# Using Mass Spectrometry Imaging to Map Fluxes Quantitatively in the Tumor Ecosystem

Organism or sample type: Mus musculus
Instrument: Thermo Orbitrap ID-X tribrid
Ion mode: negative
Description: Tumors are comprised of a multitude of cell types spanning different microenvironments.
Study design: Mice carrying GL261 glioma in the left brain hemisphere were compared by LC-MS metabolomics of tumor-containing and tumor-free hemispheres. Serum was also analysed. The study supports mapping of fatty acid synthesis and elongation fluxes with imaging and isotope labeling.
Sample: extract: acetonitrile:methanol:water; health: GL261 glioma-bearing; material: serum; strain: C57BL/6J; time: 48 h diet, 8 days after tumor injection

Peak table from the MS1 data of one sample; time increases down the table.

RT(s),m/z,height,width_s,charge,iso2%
292,254.938,3.4e3,19,-,-
292,472.130,3.4e3,15,-,-
292,197.960,2.7e3,17,-,-
294,132.955,2.7e4,28,-,-
294,128.999,1.6e4,19,-,-
294,145.053,1.2e4,11,-,-
294,88.040,1.1e4,17,-,-
294,277.072,1.1e4,11,-,-
294,238.097,7.6e3,13,-,-
294,269.057,6.5e3,11,-,-
294,125.946,6.2e3,13,-,-
294,271.064,5.9e3,11,-,-
294,273.058,4.7e3,8,-,-
294,329.926,4.5e3,21,-,-
294,252.944,3.8e3,30,-,-
294,123.949,3.8e3,15,-,-
294,134.869,3.6e3,34,-,-
297,70.946,1.3e5,11,-,-
297,94.925,1.1e5,32,-,-
297,87.973,4.8e4,9,-,-
297,142.973,3.2e4,11,-,-
297,89.970,2.9e4,9,-,-
297,140.976,2.5e4,11,-,-
297,146.082,1.3e4,13,-,-
297,209.936,1.3e4,11,-,-
297,248.054,1.2e4,45,-,-
297,215.033,1.1e4,38,-,-
297,195.976,1.0e4,13,-,-
297,195.978,7.6e3,13,-,-
297,193.979,6.3e3,19,-,-
297,215.035,5.6e3,42,-,-
297,116.052,5.3e3,11,-,-
297,193.981,5.2e3,17,-,-
297,162.841,5.1e3,34,-,-
297,144.970,5.0e3,17,-,-
297,197.973,4.6e3,17,-,-
297,146.084,4.3e3,9,-,-
297,144.971,2.9e3,15,-,-
297,225.027,2.7e3,34,-,-
299,98.967,1.3e5,34,-,-
299,88.041,1.3e5,11,-,-
299,72.943,1.1e5,15,-,-
299,169.020,1.2e4,9,-,-
299,331.919,8.1e3,25,-,-
299,74.940,8.1e3,17,-,-
299,152.872,5.8e3,44,-,-
299,197.958,4.5e3,30,-,-
299,173.011,4.4e3,23,-,-
299,187.038,3.9e3,11,-,-
299,168.989,3.3e3,55,-,-
299,215.093,3.2e3,40,-,-
299,189.044,3.0e3,9,-,-
299,260.052,2.8e3,9,-,-
301,118.993,9.7e4,17,-,-
301,152.049,6.6e4,9,-,-
301,288.086,5.8e4,9,-,-
301,68.996,3.5e4,23,-,-
301,287.082,1.7e4,6,-,-
301,181.029,1.3e4,9,-,-
301,195.813,1.3e4,53,-,-
301,192.055,9.4e3,15,-,-
301,212.979,9.1e3,25,-,-
301,151.026,8.3e3,11,-,-
301,173.009,6.5e3,19,-,-
301,136.893,6.3e3,17,-,-
301,192.057,5.6e3,11,-,-
301,96.922,5.4e3,40,-,-
301,179.029,3.6e3,21,-,-
303,165.041,9.4e3,10,-,-
303,163.986,5.9e3,17,-,-
303,165.042,5.7e3,8,-,-
303,160.843,5.7e3,23,-,-
303,162.987,5.5e3,23,-,-
303,243.017,5.4e3,13,-,-
303,212.981,4.3e3,34,-,-
303,113.989,3.7e3,27,-,-
303,320.996,3.7e3,27,-,-
303,75.009,3.6e3,23,-,-
303,243.019,3.4e3,13,-,-
303,320.998,2.9e3,15,-,-
303,144.992,2.7e3,21,-,-
305,138.040,7.8e4,13,-,-
305,202.998,7.2e4,8,-,-
305,168.020,6.3e4,8,1,-
305,197.808,2.5e4,53,-,-
305,171.034,2.4e4,10,1,-
305,226.999,1.6e4,13,-,-
305,224.982,1.2e4,25,-,-
305,168.029,1.2e4,8,-,-
305,239.004,9.5e3,6,-,-
305,160.842,7.3e3,40,-,-
305,162.987,6.0e3,12,-,-
305,316.981,5.0e3,8,-,-
305,75.009,4.2e3,34,-,-
305,125.019,4.1e3,8,-,-
307,357.032,9.5e4,10,1,-
307,195.811,1.9e4,61,-,-
307,197.810,1.8e4,51,-,-
307,167.016,1.7e4,10,-,-
307,224.982,1.5e4,10,-,-
307,199.805,1.2e4,40,-,-
307,173.082,1.2e4,15,-,-
307,154.062,9.5e3,15,-,-
307,199.807,8.8e3,34,-,-
307,170.997,5.8e3,17,-,-
307,784.152,5.5e3,10,-,-
307,167.091,5.2e3,8,-,-
307,190.051,4.9e3,8,-,-
307,167.031,4.7e3,10,-,-
307,167.011,4.6e3,15,-,-
307,149.047,3.8e3,6,-,-
307,179.058,2.8e3,15,-,-
309,168.019,3.2e4,10,-,-
309,255.226,7.0e3,25,-,-
309,114.057,6.1e3,10,-,-
309,230.016,5.9e3,10,-,-
309,167.034,5.3e3,8,-,-
309,85.030,4.7e3,15,-,-
309,143.109,4.1e3,64,-,-
309,265.033,3.0e3,15,-,-
311,189.003,2.8e4,8,-,-
311,95.952,1.6e4,10,-,-
311,208.937,1.5e4,21,-,-
311,189.005,1.5e4,8,-,-
311,127.897,9.2e3,45,-,-
311,362.969,8.8e3,10,-,-
311,115.059,8.5e3,10,-,-
311,118.994,7.8e3,21,-,-
311,230.019,5.7e3,10,-,-
311,224.985,4.8e3,32,-,-
311,522.939,4.5e3,8,-,-
311,378.109,4.4e3,10,-,-
311,101.025,3.5e3,13,-,-
311,245.116,3.4e3,8,-,-
311,142.051,3.0e3,57,-,-
311,255.985,3.0e3,19,-,-
311,171.066,2.9e3,32,-,-
311,280.237,2.7e3,66,-,-
311,318.983,2.7e3,25,-,-
313,103.040,3.3e4,53,-,-
313,227.204,2.1e4,21,-,-
313,340.986,1.3e4,8,-,-
313,221.801,8.0e3,23,-,-
313,228.088,7.4e3,13,-,-
313,223.800,6.3e3,17,-,-
313,228.090,5.8e3,11,-,-
313,179.056,5.7e3,17,-,-
313,341.147,3.9e3,11,-,-
313,221.803,3.4e3,26,-,-
313,258.995,3.2e3,25,-,-
313,94.990,3.1e3,28,-,-
313,257.994,2.9e3,28,-,-
315,245.043,2.0e4,9,-,-
315,261.004,1.2e4,25,-,-
315,248.053,1.1e4,13,-,-
315,251.063,1.1e4,9,-,-
315,194.942,9.8e3,13,-,-
315,176.929,9.2e3,11,-,-
315,89.026,8.8e3,13,-,-
315,254.907,2.8e3,9,-,-
315,221.053,2.7e3,15,-,-
318,232.926,1.3e5,11,-,-
318,292.893,6.5e4,9,-,-
318,96.978,4.1e4,13,-,-
318,310.903,3.5e4,11,-,-
318,194.940,2.6e4,11,-,-
318,336.899,2.5e4,15,1,-
318,282.085,2.5e4,11,-,-
318,173.958,2.2e4,11,1,-
318,474.844,1.9e4,13,1,-
318,155.947,1.7e4,13,-,-
318,235.956,1.2e4,17,-,-
318,370.870,1.1e4,11,1,-
318,154.949,1.0e4,17,-,-
318,276.932,8.1e3,13,-,-
318,293.891,8.0e3,11,-,-
318,332.885,7.3e3,9,-,-
318,313.931,5.3e3,13,-,-
318,366.036,4.9e3,11,-,-
318,294.889,4.7e3,9,-,-
318,101.061,3.9e3,59,-,-
318,415.876,3.8e3,11,-,-
318,294.891,3.6e3,11,-,-
318,413.880,3.1e3,34,-,-
318,397.866,2.8e3,34,-,-
318,300.040,2.7e3,11,-,-
320,196.055,1.0e5,9,-,-
320,95.980,6.9e4,43,1,-
320,168.078,5.1e4,9,-,-
320,254.982,3.2e4,23,1,7
320,235.954,2.1e4,17,-,-
320,261.002,1.7e4,25,-,-
320,75.963,1.1e4,23,-,-
320,383.023,1.1e4,9,-,-
320,342.044,9.5e3,9,-,-
320,212.837,9.3e3,32,-,-
320,233.925,8.9e3,11,-,-
320,305.045,8.8e3,9,-,-
320,96.961,8.3e3,25,-,-
320,223.798,7.6e3,34,-,-
